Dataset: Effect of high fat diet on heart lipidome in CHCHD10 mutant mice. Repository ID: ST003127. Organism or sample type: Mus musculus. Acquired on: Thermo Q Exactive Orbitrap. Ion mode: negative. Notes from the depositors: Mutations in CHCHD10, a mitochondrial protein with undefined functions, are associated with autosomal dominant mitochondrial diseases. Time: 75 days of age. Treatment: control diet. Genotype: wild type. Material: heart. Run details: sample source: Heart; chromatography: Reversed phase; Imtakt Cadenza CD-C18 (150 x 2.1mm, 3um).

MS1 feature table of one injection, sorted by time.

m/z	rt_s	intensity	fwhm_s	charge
455.012	870	4.1e4	9	-
653.297	870	4.1e4	17	-
1271.748	871	2.4e5	13	-
1013.492	871	2.1e5	12	1
1036.498	871	1.9e5	13	-
1081.482	871	1.2e5	14	1
983.461	871	1.1e5	17	-
220.886	871	9.3e4	12	-
924.989	871	7.6e4	14	-
816.519	871	7.5e4	12	1
473.282	871	6.0e4	12	-
986.462	871	5.9e4	6	-
804.519	871	5.3e4	19	-
1590.051	871	4.2e4	9	-
271.227	871	4.1e4	6	-
1087.496	872	1.7e5	14	1
806.535	872	1.1e5	22	1
1288.737	872	8.9e4	7	1
248.921	872	7.8e4	18	-
1024.461	872	7.7e4	8	1
1011.484	872	6.6e4	20	-
695.996	872	5.7e4	23	-
950.592	872	5.2e4	9	-
984.524	872	5.1e4	9	-
633.885	872	4.6e4	21	-
768.497	873	2.1e5	13	1
1035.483	873	1.1e5	12	-
1050.440	873	8.9e4	11	-
819.517	873	8.7e4	14	-
958.437	873	6.6e4	13	-
1028.465	873	6.3e4	12	-
838.517	873	4.5e4	12	-
997.514	873	4.2e4	8	1
896.466	874	1.9e5	15	1
1272.751	874	1.9e5	13	1
797.536	874	1.4e5	13	-
798.535	874	1.1e5	12	-
842.514	874	1.0e5	13	1
818.451	874	9.1e4	14	1
890.449	874	8.6e4	16	1
